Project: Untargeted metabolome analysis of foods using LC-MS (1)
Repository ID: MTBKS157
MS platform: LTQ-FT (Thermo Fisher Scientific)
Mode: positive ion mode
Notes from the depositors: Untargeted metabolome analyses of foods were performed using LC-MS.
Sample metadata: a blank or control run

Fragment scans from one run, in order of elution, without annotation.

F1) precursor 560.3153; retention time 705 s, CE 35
514.012|100%
519.054|75%
551.900|90%

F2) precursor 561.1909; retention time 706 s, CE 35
515.083|36%
517.570|73%
519.520|77%
533.071|48%
543.013|100%

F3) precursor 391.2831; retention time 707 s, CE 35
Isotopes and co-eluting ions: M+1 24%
113.999|20%
149.136|87%
166.987|99%
279.037|100%
279.811|18%
350.853|18%
376.822|44%

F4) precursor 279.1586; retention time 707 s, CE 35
148.857|12%
166.808|11%
204.944|100%
217.157|2%
234.956|3%
237.832|8%
238.860|3%
261.011|7%
270.015|2%

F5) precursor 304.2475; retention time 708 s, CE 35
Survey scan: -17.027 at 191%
198.944|4%
205.914|4%
258.891|13%
262.900|64%
263.940|27%
281.276|11%
283.339|4%
286.078|48%
286.955|100%
299.863|6%

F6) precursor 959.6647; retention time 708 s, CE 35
349.488|100%
913.268|62%

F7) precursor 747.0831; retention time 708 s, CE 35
600.918|100%
683.541|80%

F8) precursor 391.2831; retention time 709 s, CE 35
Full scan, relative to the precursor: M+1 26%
122.091|36%
149.050|100%
150.063|78%
167.057|16%
167.993|14%
277.165|11%
279.051|71%
280.246|26%
333.103|29%
350.846|19%
364.846|7%
374.432|31%

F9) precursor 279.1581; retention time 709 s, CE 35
148.992|9%
166.935|18%
202.977|2%
204.201|17%
204.869|100%
221.249|3%
237.832|7%
261.215|5%

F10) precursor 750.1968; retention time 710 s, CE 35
722.715|100%

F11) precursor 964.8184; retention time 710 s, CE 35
903.972|51%
929.353|22%
955.929|100%

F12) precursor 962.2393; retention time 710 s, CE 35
665.533|19%
701.878|100%
926.832|36%
933.448|34%
935.373|99%

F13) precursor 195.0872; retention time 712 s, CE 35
133.023|7%
137.959|100%
163.127|2%
177.113|3%

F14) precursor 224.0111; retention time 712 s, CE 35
167.057|2%
168.030|3%
178.025|2%
182.968|100%
201.033|3%
202.979|3%
205.963|6%
207.044|39%
208.177|5%

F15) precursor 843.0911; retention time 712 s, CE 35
714.983|39%
769.519|40%
781.769|8%
787.311|89%
796.143|30%
806.818|34%
824.278|100%

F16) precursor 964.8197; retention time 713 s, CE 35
928.406|100%

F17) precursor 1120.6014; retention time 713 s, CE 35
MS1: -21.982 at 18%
558.215|37%
836.190|17%
878.074|56%
890.320|25%
990.061|100%
1083.484|14%

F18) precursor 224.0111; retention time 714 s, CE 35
178.094|5%
179.956|4%
182.924|100%
203.989|2%
206.039|4%
207.112|42%
208.066|10%
211.989|6%

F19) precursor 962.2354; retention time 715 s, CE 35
602.299|87%
753.008|100%
905.336|70%

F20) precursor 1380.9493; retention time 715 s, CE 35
640.789|100%

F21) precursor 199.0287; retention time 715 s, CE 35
68.897|9%
71.918|9%
80.886|7%
83.052|12%
85.928|4%
94.914|8%
97.042|17%
99.878|4%
107.110|13%
111.014|21%
122.081|4%
124.081|3%
124.878|8%
128.128|10%
134.936|4%
138.185|9%
141.980|2%
152.012|7%
156.012|5%
156.939|2%
157.974|100%
163.147|15%
170.026|3%
170.827|6%
177.940|11%
181.043|20%

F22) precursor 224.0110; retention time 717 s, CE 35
182.913|100%
200.980|5%
206.086|8%
207.140|34%

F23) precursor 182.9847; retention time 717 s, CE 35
104.928|36%
107.008|6%
113.964|7%
121.140|15%
123.043|100%
138.982|32%
154.874|41%
156.987|28%
164.160|14%
165.024|59%
173.894|20%

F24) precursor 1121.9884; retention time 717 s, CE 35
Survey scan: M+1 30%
442.261|2%
554.345|2%
655.197|3%
666.331|3%
758.084|4%
766.056|8%
767.023|6%
769.990|3%
777.986|28%
779.265|6%
789.993|8%
808.204|4%
858.177|5%
870.001|4%
878.105|54%
879.081|7%
889.997|39%
891.165|9%
970.298|5%
990.092|100%
991.112|27%
1100.314|4%

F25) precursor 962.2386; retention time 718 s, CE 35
916.746|100%

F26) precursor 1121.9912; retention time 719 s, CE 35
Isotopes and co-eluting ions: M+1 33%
388.085|3%
656.132|4%
658.182|12%
666.160|10%
677.889|4%
766.113|8%
778.236|20%
789.922|2%
790.523|12%
857.797|5%
870.185|9%
871.330|2%
878.277|33%
890.050|46%
891.316|6%
905.983|4%
969.972|14%
990.111|100%
991.228|16%

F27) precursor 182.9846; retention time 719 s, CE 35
141.894|100%
159.701|2%

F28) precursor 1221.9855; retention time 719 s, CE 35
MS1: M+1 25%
552.293|2%
574.149|4%
657.848|4%
666.084|3%
755.135|4%
766.293|4%
778.187|22%
778.890|3%
845.937|2%
858.275|11%
866.096|10%
866.832|5%
878.139|34%
890.178|22%
970.168|2%
977.988|42%
979.119|5%
989.978|52%
991.154|17%
998.926|3%
1027.143|3%
1069.817|3%
1089.974|100%
1090.695|4%
1091.319|7%
1202.615|2%

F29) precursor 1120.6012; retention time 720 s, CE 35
400.719|100%
547.260|26%
766.878|15%
778.032|40%
877.672|18%
990.028|18%

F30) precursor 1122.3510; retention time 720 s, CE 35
443.104|7%
554.471|3%
566.271|12%
654.290|6%
667.164|2%
678.020|12%
750.111|4%
758.380|7%
766.917|3%
778.211|17%
779.222|19%
790.074|9%
876.012|4%
878.114|24%
879.025|7%
890.200|47%
891.169|3%
990.007|100%
991.002|23%

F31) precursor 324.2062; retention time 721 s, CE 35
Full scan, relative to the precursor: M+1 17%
212.114|3%
268.156|100%

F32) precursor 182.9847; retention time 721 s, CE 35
141.839|100%

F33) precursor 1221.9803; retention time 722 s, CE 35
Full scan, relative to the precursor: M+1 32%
455.276|2%
543.128|3%
634.145|3%
746.123|4%
766.233|8%
877.522|5%
878.160|12%
879.181|2%
890.076|13%
958.296|3%
978.242|11%
979.174|21%
990.111|42%
1070.113|6%
1090.147|100%
1091.280|5%
1176.178|5%

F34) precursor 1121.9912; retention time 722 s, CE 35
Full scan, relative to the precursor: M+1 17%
553.831|8%
555.191|5%
566.919|7%
665.985|4%
679.132|3%
764.350|16%
778.071|12%
779.341|11%
789.849|9%
858.011|6%
878.125|16%
878.893|7%
890.019|22%
891.057|18%
970.204|16%
988.055|7%
989.947|100%
991.002|26%

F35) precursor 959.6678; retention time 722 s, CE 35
584.280|100%

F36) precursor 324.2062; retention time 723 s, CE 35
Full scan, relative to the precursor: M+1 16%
268.128|100%

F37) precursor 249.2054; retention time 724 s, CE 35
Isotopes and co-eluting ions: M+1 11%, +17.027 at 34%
116.946|14%
147.053|3%
151.049|3%
173.035|100%
179.232|4%
192.905|8%
209.109|3%
227.962|3%
229.219|2%
230.918|16%

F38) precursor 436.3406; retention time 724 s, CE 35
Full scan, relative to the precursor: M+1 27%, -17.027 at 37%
260.775|2%
267.160|4%
391.029|100%
417.967|4%
419.066|6%

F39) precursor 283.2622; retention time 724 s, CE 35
89.067|2%
93.089|2%
94.971|3%
109.111|6%
123.067|5%
127.134|3%
135.179|17%
137.136|5%
149.060|12%
151.162|3%
156.873|2%
165.045|7%
185.100|2%
213.138|11%
225.097|8%
227.207|4%
237.144|6%
238.847|5%
241.176|9%
241.992|13%
256.047|3%
265.176|100%
266.792|4%
274.904|3%

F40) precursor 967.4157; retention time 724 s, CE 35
712.831|74%
832.519|19%
841.529|25%
879.718|100%
938.661|20%

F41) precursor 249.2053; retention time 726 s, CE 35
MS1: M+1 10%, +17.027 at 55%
100.903|4%
114.041|2%
116.970|10%
158.882|3%
172.870|100%
174.906|8%
193.027|8%
202.988|6%
208.996|3%
220.965|2%
230.835|11%

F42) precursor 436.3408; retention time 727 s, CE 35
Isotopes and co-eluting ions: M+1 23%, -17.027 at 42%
128.102|5%
349.804|6%
378.111|4%
391.108|100%
394.777|12%
415.799|4%

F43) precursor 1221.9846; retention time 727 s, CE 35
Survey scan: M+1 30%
442.980|3%
653.344|4%
674.085|2%
766.327|3%
767.065|6%
778.140|12%
779.464|4%
877.959|7%
878.845|3%
890.143|8%
890.904|6%
971.165|2%
978.131|27%
979.055|13%
990.046|36%
991.289|6%
1090.066|100%
1091.161|45%
1108.001|2%
1158.338|5%
1190.611|4%

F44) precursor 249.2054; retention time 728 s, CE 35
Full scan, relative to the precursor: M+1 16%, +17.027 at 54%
116.877|10%
172.943|100%
174.942|9%
193.199|4%
202.987|3%
220.932|6%
231.098|13%

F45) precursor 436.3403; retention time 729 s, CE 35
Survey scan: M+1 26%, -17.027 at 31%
148.823|3%
302.131|3%
390.987|100%
394.934|4%
416.452|4%
418.763|7%

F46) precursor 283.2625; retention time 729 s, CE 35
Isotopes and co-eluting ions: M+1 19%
83.117|2%
97.123|7%
108.997|8%
114.893|2%
135.016|11%
149.138|11%
163.166|6%
165.162|3%
170.831|4%
183.186|7%
185.010|3%
195.216|5%
211.171|6%
213.156|5%
225.238|4%
226.934|6%
239.292|3%
241.225|25%
241.939|8%
247.269|19%
248.296|4%
265.226|100%
266.242|3%

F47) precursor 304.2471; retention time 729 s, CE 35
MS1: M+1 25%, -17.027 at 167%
261.000|3%
262.253|7%
263.023|33%
263.830|23%
273.822|4%
276.804|9%
282.861|4%
286.691|100%

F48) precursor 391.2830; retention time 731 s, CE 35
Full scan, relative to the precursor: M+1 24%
148.940|100%
150.128|39%
166.867|6%
167.863|13%
261.853|14%
278.736|27%
279.936|59%
345.853|21%
348.734|4%
350.833|12%
361.650|3%
362.738|6%
374.289|15%
377.319|19%
378.170|9%

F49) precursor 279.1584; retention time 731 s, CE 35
148.990|16%
150.809|3%
155.146|2%
166.908|12%
204.782|100%
243.159|3%
261.013|10%
262.191|2%
276.296|3%

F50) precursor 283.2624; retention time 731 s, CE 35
94.939|4%
99.106|2%
106.993|3%
108.946|6%
133.098|4%
135.094|3%
136.930|3%
142.856|6%
149.107|3%
151.027|8%
157.034|5%
161.008|3%
163.189|5%
168.961|3%
171.115|5%
177.024|3%
181.079|5%
199.205|6%
213.163|4%
236.891|3%
241.217|20%
241.944|12%
247.289|28%
248.196|4%
260.866|7%
265.194|100%

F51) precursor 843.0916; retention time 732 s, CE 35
821.546|100%
